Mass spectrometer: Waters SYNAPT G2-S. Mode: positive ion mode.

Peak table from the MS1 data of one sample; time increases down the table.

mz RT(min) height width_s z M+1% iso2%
139.987 1.01 9.2e2 39 - - -
139.988 3.51 7.9e2 14 - - -
84.960 4.03 9.6e2 64 - - -
136.061 4.91 7.0e2 12 - - -
217.104 4.95 1.9e3 30 1 12 -
157.083 5.16 1.1e3 26 - - -
261.129 5.30 1.0e3 13 - - -
348.069 5.35 7.7e2 91 - - -
688.152 5.38 8.2e2 31 1 34 -
139.988 5.50 8.7e2 20 - - -
158.096 5.52 9.2e2 13 - - -
280.096 5.81 7.7e2 11 - - -
688.153 5.90 8.2e2 18 - - -
136.061 6.04 9.5e2 98 - - -
213.109 6.26 1.2e3 18 - - -
96.961 6.43 5.1e3 176 - - -
215.125 6.56 6.9e3 23 - - -
216.128 6.62 7.5e2 23 - - -
640.358 6.85 8.8e2 2 - - -
137.987 6.88 2.1e3 147 - - -
84.960 6.89 1.2e3 65 - - -
136.062 7.04 8.9e2 16 - - -
139.988 7.08 1.1e3 71 - - -
812.400 7.13 7.0e2 6 - - -
812.076 7.16 2.0e3 10 2 57 -
974.288 7.16 1.6e3 9 - - -
831.255 7.16 1.4e3 10 - - -
797.738 7.16 1.3e3 7 - - -
811.905 7.16 1.3e3 11 3 140 -
974.489 7.16 1.3e3 7 - - -
712.505 7.16 1.1e3 9 - - -
996.902 7.16 9.4e2 6 - - -
831.087 7.17 1.6e3 11 3 99 -
739.159 7.18 1.7e3 3 - - -
974.687 7.18 9.7e2 6 - - -
798.073 7.18 9.1e2 6 - - -
98.961 7.20 1.4e3 90 - - -
830.924 7.21 2.0e3 9 - - -
677.864 7.21 1.1e3 9 - - -
182.190 7.24 7.3e3 14 - - -
709.898 7.24 1.5e3 11 - - -
739.274 7.24 1.4e3 11 - - -
739.152 7.26 2.7e3 18 - - -
739.026 7.28 2.8e3 9 - - -
709.640 7.28 1.6e3 13 - - -
709.515 7.28 1.0e3 6 - - -
844.316 7.32 1.1e3 12 - - -
663.575 7.33 1.6e3 11 - - -
709.762 7.33 9.6e2 11 - - -
663.375 7.36 1.2e3 11 - - -
738.897 7.40 2.3e3 7 - - -
273.166 7.49 5.2e3 18 - - -
953.702 7.53 6.3e3 17 - - -
753.137 7.53 4.9e3 19 - - -
752.819 7.53 4.8e3 26 - - -
953.771 7.53 4.7e3 19 - - -
714.377 7.53 3.6e3 12 - - -
894.099 7.57 1.7e4 13 - - -
841.503 7.57 1.7e4 17 - - -
893.907 7.57 1.6e4 15 - - -
893.845 7.57 1.5e4 17 - - -
841.325 7.57 1.5e4 15 - - -
841.384 7.57 1.5e4 15 - - -
841.443 7.57 1.4e4 17 - - -
894.032 7.57 1.4e4 17 - - -
794.752 7.57 1.4e4 13 - - -
953.436 7.57 1.3e4 13 - - -
841.267 7.57 1.2e4 15 - - -
953.367 7.57 1.2e4 17 - - -
841.563 7.57 1.1e4 13 - - -
894.158 7.57 1.1e4 19 - - -
1021.467 7.57 1.1e4 17 - - -
752.924 7.57 1.0e4 15 - - -
794.641 7.57 1.0e4 19 - - -
841.620 7.57 9.9e3 17 - - -
794.584 7.57 9.9e3 12 3 74 -
953.302 7.57 9.7e3 23 3 145 -
1021.537 7.57 9.1e3 17 - - -
1021.395 7.57 8.6e3 15 - - -
840.441 7.57 8.1e3 25 - - -
1021.680 7.57 8.1e3 8 - - -
1021.321 7.57 7.9e3 13 - - -
893.721 7.57 7.8e3 17 2 106 -
1099.885 7.57 7.4e3 13 - - -
794.529 7.57 7.4e3 18 3 144 -
840.502 7.57 7.3e3 17 - - -
752.870 7.57 6.9e3 19 - - -
841.208 7.57 6.8e3 28 - - -
794.974 7.57 6.8e3 13 - - -
841.678 7.57 6.7e3 41 - - -
1021.612 7.57 6.2e3 15 - - -
793.864 7.57 6.1e3 15 - - -
1100.194 7.57 5.8e3 10 - - -
1099.814 7.57 5.7e3 13 - - -
794.474 7.57 5.3e3 26 3 195 -
1099.964 7.57 5.2e3 15 - - -
840.380 7.57 5.2e3 13 - - -
953.167 7.57 5.1e3 17 3 269 -
752.135 7.57 5.0e3 13 - - -
752.082 7.57 4.8e3 26 - - -
892.845 7.57 4.4e3 15 - - -
715.377 7.57 4.3e3 15 - - -
1021.252 7.57 4.2e3 15 - - -
892.782 7.57 4.2e3 17 - - -
840.207 7.57 4.0e3 10 - - -
1191.627 7.57 3.8e3 10 - - -
1191.459 7.57 3.8e3 13 - - -
1099.728 7.57 3.7e3 13 - - -
714.481 7.57 3.2e3 15 - - -
792.641 7.57 2.8e3 10 - - -
794.697 7.63 1.4e4 23 - - -
893.972 7.63 1.2e4 17 - - -
893.782 7.63 1.1e4 19 - - -
841.148 7.63 8.1e3 17 - - -
753.030 7.63 8.0e3 19 - - -
840.266 7.63 6.0e3 17 - - -
953.640 7.63 5.8e3 33 - - -
841.740 7.63 5.8e3 15 - - -
894.287 7.63 5.8e3 15 - - -
840.332 7.63 5.2e3 22 - - -
953.237 7.63 5.0e3 23 3 235 -
1021.822 7.63 4.7e3 13 - - -
893.656 7.63 4.6e3 23 - - -
752.185 7.63 4.3e3 15 - - -
795.034 7.63 3.3e3 15 - - -
1021.899 7.63 2.8e3 12 - - -
1191.798 7.63 2.2e3 13 - - -
752.977 7.66 8.1e3 15 - - -
752.030 7.66 5.2e3 30 - - -
793.812 7.66 5.1e3 13 - - -
793.588 7.66 4.5e3 21 3 102 -
840.675 7.66 3.0e3 10 - - -
714.432 7.66 2.4e3 13 - - -
794.591 7.70 5.4e3 9 - - -
753.187 7.70 3.6e3 10 - - -
792.471 7.78 3.6e3 23 - - -
826.434 7.92 2.5e3 13 - - -
794.642 8.52 4.4e3 13 - - -
840.319 8.70 3.0e3 20 - - -
794.698 8.73 4.9e3 13 - - -
953.500 8.81 5.4e3 56 - - -
953.434 8.87 6.0e3 39 - - -
1100.123 8.87 3.2e3 18 - - -
953.833 8.91 3.6e3 37 - - -
1021.462 8.91 3.6e3 21 - - -
841.560 8.99 5.6e3 38 - - -
953.236 8.99 4.4e3 30 - - -
893.907 9.03 5.5e3 70 - - -
894.034 9.03 4.8e3 39 - - -
893.971 9.09 8.4e3 48 - - -
893.844 9.09 4.8e3 67 - - -
794.861 9.17 5.6e3 15 - - -
893.656 9.17 4.4e3 32 - - -
794.808 9.17 3.6e3 63 - - -
893.968 9.24 6.2e3 44 - - -
794.640 9.24 3.9e3 34 - - -
953.566 9.28 5.2e3 49 - - -
894.091 9.28 4.7e3 40 - - -
953.636 9.28 4.7e3 89 - - -
1021.390 9.28 4.4e3 62 - - -
893.785 9.34 4.6e3 46 - - -
794.586 9.38 4.4e3 35 - - -
841.564 9.38 3.8e3 42 - - -
893.718 9.38 3.6e3 62 - - -
841.385 9.42 5.7e3 62 - - -
953.440 9.42 4.1e3 15 - - -
794.751 9.45 4.1e3 42 - - -
841.501 9.53 6.0e3 78 - - -
794.862 9.59 4.4e3 25 - - -
953.704 9.62 3.6e3 49 - - -
953.424 9.62 3.3e3 19 - - -
1021.606 9.66 3.5e3 21 - - -
1021.539 9.66 3.5e3 68 - - -
841.619 9.70 5.1e3 21 - - -
841.153 9.73 2.6e3 34 - - -
953.445 9.77 2.8e3 14 - - -
953.500 9.86 3.4e3 24 - - -
893.845 9.97 2.9e3 27 - - -
96.961 10.17 1.4e3 46 - - -
841.500 10.28 1.6e3 16 - - -
903.269 10.34 1.6e3 11 - - -
895.142 10.36 1.8e3 11 - - -
953.297 10.49 1.8e3 10 - - -
894.028 10.71 1.2e3 15 - - -
341.303 10.76 2.2e3 137 - - -
565.311 10.76 1.2e3 65 - - -
124.964 10.76 9.3e2 13 - - -
332.329 10.78 1.3e4 9 1 25 -
402.355 10.78 1.9e3 16 - - -
186.185 10.88 8.0e2 14 - - -
337.103 10.99 5.2e3 15 - - -
326.376 10.99 1.7e3 15 - - -
149.059 10.99 1.4e3 18 - - -
583.321 11.13 1.5e3 82 - - -
818.352 11.13 9.1e2 23 - - -
96.961 11.13 7.8e2 16 - - -
823.309 11.16 4.3e3 13 1 44 -
839.284 11.16 3.8e3 18 1 32 -
243.883 11.16 1.1e3 125 - - -
360.360 11.23 4.1e3 9 1 24 -
430.386 11.25 2.2e3 11 - - -
327.077 11.45 4.9e3 12 1 15 -
383.328 11.45 1.1e3 30 - - -
285.093 11.59 7.5e2 36 - - -
98.984 11.60 1.7e3 12 - - -
388.392 11.60 1.1e3 8 - - -
211.109 11.60 1.0e3 14 - - -
267.170 11.63 7.4e2 15 - - -
289.152 11.63 7.4e2 7 - - -
155.046 11.65 1.1e3 7 - - -
235.168 11.68 2.1e3 19 - - -
161.096 11.68 1.6e3 12 - - -
249.183 11.68 1.2e3 12 - - -
275.109 11.68 7.7e2 26 - - -
521.324 11.68 7.6e2 12 - - -
936.560 11.74 7.1e2 15 - - -
457.289 11.79 1.1e3 34 - - -
283.077 11.79 9.9e2 19 - - -
892.536 11.83 1.6e3 19 1 69 -
105.034 11.83 1.4e3 19 - - -
355.222 11.83 9.5e2 19 - - -
479.270 11.83 7.4e2 17 - - -
365.134 11.86 6.6e3 21 1 21 -
848.510 11.86 1.8e3 17 1 57 -
381.108 11.86 1.7e3 15 1 22 -
163.075 11.86 1.4e3 21 - - -
526.311 11.86 1.1e3 79 - - -
467.225 11.86 8.2e2 24 - - -
804.486 11.89 1.7e3 17 1 44 -
760.459 11.89 8.9e2 19 - - -
395.205 11.93 3.2e3 23 1 32 -
505.182 11.93 3.2e3 19 1 26 -
512.283 11.93 2.8e3 26 1 37 -
484.252 11.93 1.3e3 11 1 45 -
335.124 11.96 1.7e4 13 1 22 3
399.249 11.96 9.1e3 11 1 16 -
351.098 11.96 6.7e3 13 1 22 8
149.023 11.96 4.9e3 25 1 8 -
421.231 11.96 2.6e3 13 1 17 -
489.207 11.96 2.4e3 26 1 31 -
299.160 11.96 2.2e3 21 - - -
437.205 11.96 1.4e3 9 - - -
91.054 11.96 1.2e3 11 - - -
276.052 11.96 9.7e2 11 - - -
199.073 11.96 8.7e2 17 - - -
205.086 12.01 8.7e2 15 - - -
163.038 12.01 8.0e2 25 - - -
368.423 12.05 2.3e3 8 - - -
579.527 12.05 1.0e3 25 - - -
301.140 12.15 4.9e3 13 1 14 -
273.184 12.15 1.7e3 17 - - -
647.456 12.15 7.3e2 11 - - -
955.672 12.15 7.0e2 19 - - -
615.498 12.24 7.6e2 17 - - -
747.517 12.27 7.6e2 26 - - -
597.081 12.30 8.4e2 20 - - -
746.523 12.30 7.1e2 22 - - -
575.099 12.33 4.8e3 16 1 29 -
620.157 12.33 4.2e3 13 1 30 -
614.445 12.33 2.0e3 13 1 37 -
658.470 12.33 1.9e3 15 1 45 -
592.126 12.33 1.6e3 15 1 39 -
702.497 12.33 1.3e3 22 - - -
851.601 12.33 9.7e2 22 - - -
570.418 12.36 2.9e3 11 1 31 -
526.392 12.42 1.4e3 24 1 42 -
647.454 12.42 8.9e2 11 - - -
868.584 12.42 8.4e2 13 - - -
227.200 12.45 2.1e3 32 - - -
842.567 12.49 1.2e3 8 - - -
789.569 12.49 9.4e2 19 - - -
228.231 12.49 9.3e2 26 - - -
787.552 12.49 8.1e2 49 - - -
815.547 12.49 7.8e2 44 - - -
589.477 12.52 1.2e3 19 - - -
546.396 12.52 1.1e3 10 - - -
270.278 12.52 9.4e2 11 - - -
785.551 12.52 7.0e2 21 - - -
731.482 12.55 1.0e3 21 - - -
502.371 12.55 8.5e2 23 - - -
848.656 12.55 8.3e2 50 - - -
117.070 12.55 7.9e2 19 - - -
673.483 12.59 1.4e3 17 - - -
855.582 12.59 1.1e3 7 1 51 -
970.641 12.59 7.7e2 19 - - -
815.591 12.59 7.4e2 32 - - -
759.563 12.64 1.3e3 25 - - -
979.673 12.64 7.9e2 11 - - -
649.442 12.68 1.3e3 42 1 47 -
313.212 12.68 8.4e2 32 - - -
805.549 12.71 1.6e3 38 - - -
842.558 12.71 1.5e3 29 1 65 42
801.558 12.71 1.0e3 15 1 82 -
656.544 12.71 1.0e3 30 - - -
954.638 12.71 8.7e2 34 - - -
789.582 12.74 1.8e3 72 - - -
309.203 12.74 1.7e3 13 - - -
649.433 12.74 1.2e3 21 - - -
935.653 12.74 1.0e3 62 - - -
675.502 12.74 9.2e2 34 - - -
975.691 12.74 8.9e2 11 - - -
819.576 12.74 8.0e2 41 - - -
103.955 12.74 7.0e2 35 - - -
715.510 12.78 1.8e3 19 - - -
647.460 12.78 1.3e3 42 - - -
826.584 12.78 1.3e3 38 - - -
733.500 12.78 1.2e3 29 - - -
981.688 12.78 1.1e3 27 - - -
677.452 12.78 9.0e2 40 - - -
817.614 12.78 8.5e2 19 - - -
651.441 12.78 8.2e2 25 - - -
747.568 12.78 7.9e2 40 - - -
845.582 12.78 7.0e2 68 - - -
124.086 12.81 1.7e3 13 - - -
631.487 12.81 1.5e3 131 1 54 103
957.666 12.81 1.5e3 16 - - -
115.964 12.81 9.1e2 52 - - -
867.566 12.81 9.0e2 18 - - -
820.623 12.81 8.6e2 56 - - -
719.561 12.81 7.6e2 23 - - -
660.530 12.81 7.5e2 31 - - -
869.606 12.81 7.5e2 22 - - -
357.238 12.81 7.4e2 41 - - -
100.957 12.87 3.2e3 74 - - -
640.585 12.87 3.2e3 7 - - -
141.983 12.87 2.3e3 58 - - -
955.687 12.87 1.7e3 16 - - -
124.964 12.87 1.5e3 52 - - -
827.551 12.87 8.8e2 14 - - -
816.554 12.87 8.8e2 19 - - -
99.512 12.87 8.5e2 50 - - -
957.638 12.87 8.1e2 21 - - -
965.702 12.87 7.8e2 46 - - -
78.999 12.87 7.1e2 39 - - -
297.238 12.90 1.4e3 19 - - -
717.537 12.90 1.4e3 25 - - -
799.566 12.90 1.3e3 41 - - -
251.046 12.90 1.3e3 18 - - -
801.542 12.90 9.5e2 25 - - -
126.960 12.90 8.4e2 34 - - -
827.605 12.90 8.1e2 20 - - -
833.587 12.90 7.6e2 25 - - -
98.961 12.93 7.8e3 75 - - -
811.623 12.93 1.7e3 17 - - -
840.636 12.93 1.2e3 46 - - -
791.593 12.93 1.1e3 50 - - -
789.558 12.93 1.1e3 16 - - -
797.531 12.93 8.0e2 16 - - -
785.522 12.93 7.9e2 37 - - -
749.513 12.93 7.8e2 27 - - -
101.965 12.93 7.1e2 29 - - -
139.988 12.97 5.3e3 77 - - -
637.477 12.97 3.0e3 70 - - -
673.474 12.97 1.5e3 34 1 52 -
969.633 12.97 1.1e3 35 - - -
970.649 12.97 9.9e2 17 - - -
645.538 12.97 8.5e2 29 - - -
911.655 12.97 8.4e2 43 1 54 -
942.682 12.97 7.9e2 34 - - -
961.716 12.97 7.2e2 23 - - -
936.728 12.97 7.0e2 28 - - -
279.092 13.00 4.2e3 223 - - -
653.451 13.00 2.3e3 108 - - -
867.584 13.00 2.0e3 35 - - -
657.503 13.00 1.6e3 116 - - -
649.476 13.00 1.6e3 101 1 50 -
99.969 13.00 1.5e3 81 - - -
929.661 13.00 1.1e3 23 - - -
735.553 13.00 1.1e3 48 - - -
165.991 13.00 8.0e2 33 - - -
999.686 13.00 7.9e2 69 - - -
976.714 13.00 7.0e2 12 - - -
97.969 13.06 3.2e3 10 - - -
153.113 13.06 2.9e3 70 - - -
363.309 13.06 1.7e3 12 - - -
122.071 13.06 1.7e3 76 - - -
113.963 13.06 1.7e3 23 - - -
797.543 13.06 1.6e3 25 - - -
787.601 13.06 1.5e3 27 - - -
155.129 13.06 1.3e3 111 - - -
703.461 13.06 1.2e3 19 - - -
143.959 13.06 1.2e3 81 - - -
137.082 13.06 9.5e2 23 - - -
341.265 13.06 9.5e2 27 - - -
90.507 13.06 8.6e2 56 - - -
453.782 13.06 8.1e2 25 - - -
635.493 13.06 7.5e2 21 - - -
689.505 13.06 7.4e2 21 - - -
114.102 13.06 7.2e2 25 - - -
152.118 13.06 7.1e2 47 - - -
632.522 13.06 7.1e2 18 - - -
631.618 13.09 1.7e3 86 1 59 -
813.524 13.09 1.5e3 109 - - -
175.097 13.09 1.0e3 85 - - -
957.646 13.09 9.5e2 12 - - -
805.604 13.09 9.3e2 12 - - -
775.597 13.09 9.1e2 43 - - -
959.709 13.09 8.5e2 38 - - -
749.586 13.09 7.9e2 14 - - -
522.594 13.13 3.4e3 10 1 38 -
